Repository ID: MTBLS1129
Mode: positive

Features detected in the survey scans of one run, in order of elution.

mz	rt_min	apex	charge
733.986	3.52	4.4e3	-
241.976	3.52	3.3e3	-
255.942	3.53	1.4e4	-
733.590	3.53	3.8e3	-
219.214	3.54	1.5e4	-
623.127	3.54	3.9e3	-
622.923	3.54	3.8e3	-
347.297	3.54	3.3e3	-
255.100	3.54	1.6e4	-
171.386	3.54	8.6e3	-
89.070	3.54	8.5e3	-
273.112	3.54	7.7e3	-
177.156	3.54	6.4e3	-
296.129	3.54	4.4e3	-
255.945	3.56	1.3e4	-
409.217	3.56	3.8e3	-
209.201	3.57	3.5e3	-
779.733	3.57	6.2e3	3
412.221	3.57	3.7e3	-
272.933	3.58	8.5e3	-
218.977	3.59	4.7e3	-
257.975	3.59	4.4e3	-
484.300	3.60	5.3e3	-
695.884	3.60	3.6e3	2
272.125	3.61	8.0e3	-
250.015	3.61	7.9e3	-
226.123	3.61	3.3e3	-
250.019	3.61	6.6e3	-
726.568	3.61	5.1e3	3
726.399	3.61	4.3e3	3
871.479	3.61	3.8e3	-
871.875	3.61	3.6e3	-
872.073	3.61	3.3e3	-
149.059	3.62	1.7e4	-
217.104	3.62	6.6e3	-
295.048	3.62	5.3e3	-
871.673	3.62	3.9e3	-
199.131	3.62	7.3e3	-
282.907	3.63	3.5e3	-
706.426	3.63	3.4e3	-
312.155	3.63	5.9e3	-
882.522	3.63	3.4e3	-
706.217	3.63	3.2e3	-
228.100	3.64	3.7e3	-
334.237	3.64	1.9e4	1
330.064	3.64	1.0e4	-
165.537	3.64	9.4e3	-
246.113	3.64	8.3e3	-
174.540	3.64	7.0e3	-
314.099	3.64	6.1e3	-
234.206	3.65	5.1e3	-
256.096	3.65	4.1e3	-
441.246	3.66	6.2e3	1
239.966	3.66	8.9e3	-
177.953	3.66	6.2e3	-
506.289	3.67	5.3e3	2
255.942	3.67	1.2e4	-
257.979	3.67	3.9e3	-
278.027	3.68	3.4e3	-
218.148	3.69	6.0e3	-
202.013	3.69	3.5e3	-
272.933	3.70	8.8e3	-
255.945	3.71	1.2e4	-
256.954	3.71	3.8e3	-
236.999	3.71	5.9e3	-
596.327	3.71	3.9e3	2
440.261	3.71	3.4e3	-
218.151	3.72	6.2e3	-
129.978	3.72	5.0e3	-
273.955	3.72	4.3e3	-
126.991	3.73	5.7e3	-
104.008	3.73	3.5e3	-
218.974	3.74	4.4e3	-
771.375	3.75	4.8e3	2
272.933	3.76	8.8e3	-
326.087	3.76	5.4e3	-
310.234	3.76	3.6e3	-
301.073	3.76	3.5e3	-
273.951	3.76	4.3e3	-
219.899	3.76	3.4e3	-
176.553	3.77	4.2e3	-
914.095	3.77	3.3e3	-
761.921	3.78	3.5e3	-
229.139	3.78	3.2e3	-
385.147	3.79	1.3e4	1
56.966	3.79	3.3e3	-
401.113	3.79	3.3e3	-
236.999	3.81	5.5e3	-
204.173	3.81	5.3e3	-
378.262	3.81	4.9e3	-
218.977	3.82	4.0e3	-
440.260	3.82	4.4e3	-
268.097	3.82	3.4e3	-
284.116	3.83	6.1e3	-
237.002	3.83	5.6e3	-
315.180	3.83	4.8e3	-
315.175	3.84	4.5e3	-
256.958	3.84	3.3e3	-
272.936	3.84	8.4e3	-
257.975	3.84	4.0e3	-
